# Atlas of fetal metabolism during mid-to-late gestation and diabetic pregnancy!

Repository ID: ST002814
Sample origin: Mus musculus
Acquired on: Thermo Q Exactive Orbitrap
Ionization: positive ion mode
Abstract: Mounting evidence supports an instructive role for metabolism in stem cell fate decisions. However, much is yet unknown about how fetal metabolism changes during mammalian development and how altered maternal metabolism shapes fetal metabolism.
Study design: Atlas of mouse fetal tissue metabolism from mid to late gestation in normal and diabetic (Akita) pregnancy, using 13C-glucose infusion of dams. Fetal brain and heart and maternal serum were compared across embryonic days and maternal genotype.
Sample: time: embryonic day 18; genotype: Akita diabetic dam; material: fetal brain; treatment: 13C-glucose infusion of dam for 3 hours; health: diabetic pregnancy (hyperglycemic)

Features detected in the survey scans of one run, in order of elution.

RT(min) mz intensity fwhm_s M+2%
22.90 244.226 3.1e4 20 -
22.90 434.880 3.1e4 16 -
22.90 258.205 3.1e4 23 -
22.90 353.265 3.0e4 16 -
22.90 288.252 2.9e4 20 -
22.90 318.299 2.8e4 20 -
22.90 222.148 2.7e4 16 -
22.90 381.296 2.7e4 16 -
22.90 267.205 2.4e4 16 -
22.90 216.195 2.2e4 23 -
22.90 198.185 2.2e4 20 -
22.90 335.156 2.1e4 26 -
22.90 375.936 2.0e4 33 -
22.90 316.283 2.0e4 20 -
22.90 227.200 1.8e4 26 -
22.90 249.185 1.8e4 20 -
22.90 226.179 1.8e4 27 -
22.90 255.231 1.8e4 20 -
22.90 163.075 1.6e4 30 -
22.90 166.086 1.6e4 27 -
22.90 299.257 1.6e4 23 -
22.90 193.158 1.6e4 23 -
22.90 262.237 1.5e4 20 -
22.90 286.273 1.5e4 16 -
22.90 174.148 1.5e4 30 -
22.90 242.210 1.5e4 20 -
22.90 246.195 1.5e4 20 -
22.90 240.195 1.4e4 16 -
22.90 348.309 1.4e4 16 -
22.90 243.137 1.4e4 33 -
22.90 230.210 1.3e4 13 -
22.90 91.054 1.2e4 30 -
22.90 237.184 1.2e4 13 -
22.90 364.340 1.1e4 13 -
22.90 253.190 1.1e4 13 -
22.90 373.944 1.1e4 23 -
22.90 294.205 1.1e4 13 -
22.90 316.187 1.1e4 13 -
22.90 241.215 1.1e4 33 -
22.90 209.189 1.1e4 13 -
22.90 268.190 1.0e4 20 -
22.90 212.068 1.0e4 99 -
22.90 221.016 9.6e3 37 -
22.90 336.309 9.4e3 13 -
22.90 256.983 9.3e3 16 -
22.90 424.361 8.3e3 17 -
22.95 238.179 1.2e5 20 -
22.95 117.070 1.1e5 23 -
22.95 383.216 9.9e4 26 -
22.95 250.179 8.7e4 20 -
22.95 158.154 8.1e4 23 -
22.95 212.058 6.1e4 23 -
22.95 212.012 5.3e4 26 -
22.95 200.200 5.0e4 20 -
22.95 200.164 4.9e4 27 -
22.95 405.198 4.9e4 26 -
22.95 272.257 4.8e4 20 -
22.95 330.169 4.7e4 27 -
22.95 214.179 4.4e4 23 -
22.95 406.221 4.3e4 23 -
22.95 186.185 4.2e4 20 -
22.95 256.226 3.0e4 20 -
22.95 423.247 3.0e4 26 -
22.95 211.169 2.9e4 23 -
22.95 227.211 2.8e4 30 -
22.95 242.247 2.7e4 17 -
22.95 231.116 2.7e4 89 -
22.95 370.232 2.6e4 26 -
22.95 186.148 2.6e4 30 -
22.95 313.189 2.4e4 20 -
22.95 297.159 2.4e4 23 -
22.95 224.200 2.4e4 17 -
22.95 680.478 2.3e4 20 -
22.95 353.206 2.3e4 26 -
22.95 225.195 2.2e4 20 -
22.95 212.033 2.1e4 179 -
22.95 251.175 1.9e4 13 -
22.95 162.112 1.9e4 26 -
22.95 161.096 1.9e4 33 -
22.95 177.127 1.9e4 20 -
22.95 336.325 1.8e4 20 -
22.95 376.341 1.6e4 16 -
22.95 232.190 1.6e4 23 -
22.95 184.133 1.6e4 23 -
22.95 154.122 1.5e4 20 -
22.95 286.200 1.4e4 26 -
22.95 400.886 1.4e4 41 -
22.95 201.184 1.3e4 27 -
22.95 223.168 1.3e4 20 -
22.95 327.077 1.3e4 13 -
22.95 283.262 1.3e4 17 -
22.95 146.117 1.2e4 33 -
22.95 234.185 1.2e4 23 -
22.95 208.169 1.1e4 13 -
22.95 298.273 1.1e4 16 -
22.95 315.148 1.1e4 17 -
22.95 209.153 1.1e4 20 -
22.95 119.085 1.1e4 23 -
22.95 541.041 9.3e3 23 -
22.95 179.106 9.2e3 20 -
22.95 192.138 8.7e3 17 -
23.01 249.195 1.2e5 20 9
23.01 256.263 1.2e5 17 -
23.01 236.073 1.1e5 27 -
23.01 181.133 4.7e4 20 -
23.01 210.185 4.5e4 20 -
23.01 172.169 4.2e4 23 -
23.01 220.169 4.2e4 17 -
23.01 190.957 3.6e4 23 -
23.01 151.086 3.1e4 27 -
23.01 219.047 3.0e4 20 -
23.01 214.216 2.9e4 17 -
23.01 355.367 2.6e4 17 -
23.01 180.101 2.5e4 27 -
23.01 241.085 2.2e4 23 -
23.01 144.138 2.0e4 23 -
23.01 433.355 1.9e4 17 -
23.01 284.294 1.9e4 23 -
23.01 165.102 1.9e4 27 -
23.01 194.154 1.7e4 27 -
23.01 223.180 1.6e4 13 -
23.01 230.117 1.5e4 27 -
23.01 226.122 1.5e4 13 -
23.01 310.309 1.5e4 13 -
23.01 182.117 1.4e4 23 -
23.01 270.278 1.4e4 17 -
23.01 156.138 1.3e4 34 -
23.01 212.117 1.3e4 34 -
23.01 170.154 1.2e4 17 -
23.01 370.981 1.2e4 44 -
23.01 264.195 1.1e4 16 -
23.01 147.080 1.0e4 27 -
23.01 299.304 1.0e4 118 -
23.01 247.180 9.9e3 13 -
23.01 450.009 9.4e3 176 -
23.01 179.117 9.3e3 35 -
23.01 168.138 9.1e3 38 -
23.01 166.122 8.9e3 17 -
23.01 421.172 8.3e3 20 -
23.06 169.133 7.4e4 30 -
23.06 188.957 3.6e4 23 -
23.06 236.200 2.2e4 17 -
23.06 250.987 1.7e4 13 -
23.06 162.091 1.5e4 20 -
23.12 220.132 1.0e5 20 -
23.12 202.122 9.3e4 17 -
23.12 132.076 2.3e4 93 -
23.12 181.169 2.0e4 14 -
23.12 147.076 1.8e4 117 -
23.12 195.185 1.8e4 17 -
23.12 250.190 9.9e3 17 -
23.12 396.914 9.4e3 157 -
23.12 164.107 8.3e3 17 -
23.17 218.211 7.0e4 21 -
23.17 158.096 3.2e4 24 -
23.17 226.158 2.0e4 17 -
23.17 195.112 1.3e4 28 -
23.17 614.569 8.2e3 36 -
23.17 272.032 5.7e3 61 -
23.23 122.060 4.9e4 28 -
23.23 184.169 2.1e4 38 -
23.23 144.080 2.0e4 21 -
23.23 130.065 5.5e3 36 -
23.29 198.055 9.1e3 14 -
23.29 308.090 7.2e3 90 -
23.29 147.055 6.6e3 21 -
23.29 642.600 5.1e3 32 -
23.29 210.930 4.9e3 65 -
23.35 138.066 1.7e4 55 -
23.41 117.139 8.9e3 255 -
23.47 212.011 3.1e4 22 -
23.47 186.952 1.5e4 157 -
23.47 169.001 1.2e4 129 -
23.47 202.963 8.9e3 133 -
23.47 91.055 4.2e3 25 -
23.53 166.143 4.4e3 130 -
23.59 164.970 9.7e3 150 -
23.59 270.314 8.2e3 50 -
23.59 371.314 4.1e3 40 -
23.59 183.992 3.8e3 58 -
23.66 298.346 6.1e3 43 -
23.66 373.023 3.6e3 50 -
23.71 211.143 4.2e3 58 -
23.77 178.986 4.7e4 143 -
23.77 242.283 2.4e4 54 -
23.77 200.967 2.4e4 168 -
23.77 198.008 6.0e3 104 -
23.77 209.012 5.1e3 90 -
23.77 170.997 5.0e3 101 -
23.77 201.148 4.6e3 158 -
23.83 193.001 9.6e4 143 -
23.83 194.997 3.7e4 140 -
23.83 214.252 1.9e4 65 -
23.83 391.959 1.0e4 171 -
23.83 181.014 4.6e3 69 -
23.83 213.195 3.6e3 25 -
23.83 300.288 3.3e3 22 -
23.89 180.981 1.8e4 136 -
23.89 214.983 1.6e4 171 -
23.89 207.017 1.3e4 140 -
23.89 181.996 9.0e3 150 -
23.89 217.081 5.5e3 224 -
23.96 196.012 1.3e4 133 -
23.96 137.024 3.7e3 29 -
24.01 194.005 6.1e3 119 -
24.01 196.994 5.1e3 105 -
24.01 322.035 5.0e3 94 -
24.01 298.273 4.6e3 168 -
24.07 210.028 1.3e4 147 -
24.07 216.978 6.2e3 122 -
24.07 366.072 4.7e3 101 -
24.13 212.024 5.7e3 126 -
24.13 139.987 3.7e3 47 -
24.19 244.262 5.2e3 33 -
24.19 183.017 4.1e3 72 -
24.19 211.096 3.8e3 54 -
24.25 361.211 4.0e3 94 -
24.25 280.153 4.0e3 58 -
24.31 212.116 1.4e4 18 -
24.31 237.185 3.7e3 65 -
24.37 347.195 4.1e3 29 -
24.37 117.091 3.6e3 25 -
24.49 164.107 4.1e3 54 -
24.61 123.117 4.5e3 115 -
24.61 294.132 3.6e3 54 -
24.67 295.972 5.4e3 101 -
24.67 324.143 4.6e3 47 -
24.67 140.070 3.7e3 43 -
24.73 171.120 6.4e3 18 -
24.73 218.110 5.0e3 125 -
24.79 245.210 4.1e3 62 -
24.79 194.128 3.6e3 22 -
24.86 380.335 4.0e3 36 -
24.91 212.073 1.3e4 47 -
24.91 152.070 3.7e3 40 -
24.97 212.124 7.4e3 25 -
24.97 408.367 5.2e3 128 -
25.03 194.153 1.1e4 61 -
25.03 239.128 6.7e3 175 -
25.03 230.130 5.9e3 36 -
25.03 258.278 5.4e3 57 -
25.03 323.169 5.2e3 104 -
25.03 215.157 5.1e3 108 -
25.03 161.117 4.7e3 90 -
25.09 171.119 6.7e3 85 -
25.09 91.054 5.5e3 61 -
25.09 208.162 4.1e3 83 -
25.09 294.132 3.8e3 29 -
25.09 260.148 3.8e3 25 -
25.15 171.106 6.1e3 53 -
25.15 198.148 4.6e3 122 -
25.15 319.165 4.6e3 146 -
25.15 167.081 4.4e3 32 -
25.15 224.091 4.4e3 196 -
25.21 409.243 7.1e3 196 -
25.28 212.010 1.3e4 82 -
25.28 171.172 9.5e3 99 -
25.28 199.132 4.6e3 130 -
25.28 229.126 4.4e3 136 -
25.28 199.096 4.3e3 83 -
25.33 238.199 4.2e3 50 -
25.39 230.247 6.0e4 43 -
25.39 159.149 7.2e3 224 -
25.39 231.158 4.7e3 122 -
25.39 116.107 4.7e3 50 -
25.39 468.387 4.3e3 32 -
25.57 304.299 1.4e4 49 -
25.57 341.217 6.1e3 159 -
25.57 211.096 4.5e3 60 -
25.63 331.172 4.7e3 63 -
25.63 140.070 4.1e3 67 -
25.63 371.314 4.0e3 89 -
25.63 309.179 3.9e3 57 -
25.63 152.070 3.8e3 31 -
25.69 91.054 7.0e3 25 -
25.69 185.128 4.8e3 89 -
25.69 306.299 4.5e3 35 -
25.69 344.033 4.3e3 28 -
25.69 269.210 4.2e3 139 -
25.69 245.210 4.2e3 42 -
25.69 212.024 3.7e3 31 -
25.75 212.062 3.3e4 28 -
25.75 468.387 4.4e3 17 -
25.75 237.185 4.0e3 28 -
25.75 194.128 4.0e3 49 -
25.75 241.144 3.9e3 111 -
25.80 327.076 5.8e3 78 -
25.80 205.143 4.7e3 125 -
25.80 138.091 4.7e3 188 -
25.80 179.106 4.4e3 35 -
25.80 89.071 4.2e3 77 -
25.86 154.990 5.2e4 85 -
25.86 113.964 1.1e4 28 -
25.86 226.122 5.4e3 42 -
25.86 137.024 4.3e3 35 -
25.92 202.216 2.4e4 38 -
25.92 196.016 2.2e4 130 -
25.92 247.226 5.0e3 157 -
25.92 199.132 4.6e3 111 -
25.98 228.268 8.4e3 106 -
25.98 242.283 4.4e3 53 -
25.98 173.128 3.9e3 24 -
26.09 215.138 4.9e3 24 -
26.09 139.075 4.6e3 171 -
26.09 111.117 4.1e3 53 -
26.09 323.169 4.0e3 35 -
26.15 156.990 1.1e4 113 -
26.15 490.978 5.6e3 32 -
26.21 200.236 7.4e3 112 -
26.21 383.202 5.0e3 147 -
26.21 134.081 4.3e3 25 -
26.21 324.143 4.0e3 32 -
26.21 205.118 4.0e3 32 -
26.21 170.081 3.8e3 25 -
26.33 212.130 3.1e4 35 -
26.33 116.107 4.4e3 73 -
26.33 130.065 4.0e3 25 -
26.33 237.185 4.0e3 28 -
26.33 141.065 4.0e3 28 -
26.39 171.104 6.8e3 185 -
26.39 174.148 4.8e3 97 -
26.50 212.125 2.8e4 32 -
26.50 212.073 1.1e4 97 -
26.50 194.153 8.9e3 53 -
26.50 234.037 4.7e3 60 -
26.56 214.252 5.7e3 88 -
26.56 180.113 4.1e3 17 -
26.62 213.195 5.0e3 31 -
26.68 212.063 3.7e4 28 -
26.68 215.102 5.1e3 105 -
26.74 186.221 3.8e4 198 -
26.80 158.190 3.7e4 73 -
26.80 214.216 6.9e3 38 -
26.80 230.117 5.3e3 32 -
26.80 238.199 4.7e3 56 -
26.80 240.122 4.6e3 31 -
26.80 173.128 4.6e3 69 -
26.80 140.070 4.5e3 42 -
26.80 371.314 4.4e3 87 -
26.80 215.138 4.2e3 56 -
26.86 212.127 4.8e4 148 -
26.86 166.143 4.9e3 105 -
26.86 104.082 4.9e3 66 -
26.86 240.135 4.4e3 21 -
26.86 264.252 4.3e3 42 -
26.86 234.115 4.2e3 31 -
26.91 213.094 2.2e4 70 -
26.91 104.059 4.6e3 70 -
26.91 241.144 4.6e3 63 -
26.97 187.224 5.2e3 108 -
26.97 570.455 5.1e3 52 -
26.97 137.024 4.3e3 21 -
27.02 171.172 7.3e3 52 -
27.02 123.117 4.3e3 38 -
27.02 280.153 4.2e3 35 -
27.02 108.081 4.0e3 62 -
27.09 161.117 4.3e3 45 -
27.14 212.115 1.3e4 17 -
27.20 299.159 4.5e3 24 -
27.26 139.075 5.0e3 56 -
27.26 319.165 4.4e3 24 -
27.26 269.210 4.3e3 48 -
27.26 211.096 3.8e3 38 -
27.32 306.299 4.3e3 38 -
27.32 237.184 4.1e3 21 -
27.37 212.060 4.5e4 143 -
27.43 254.149 4.7e3 80 -
27.55 298.273 5.0e3 21 -
27.55 226.159 4.5e3 35 -
27.55 190.116 4.5e3 28 -
27.60 215.102 4.3e3 31 -
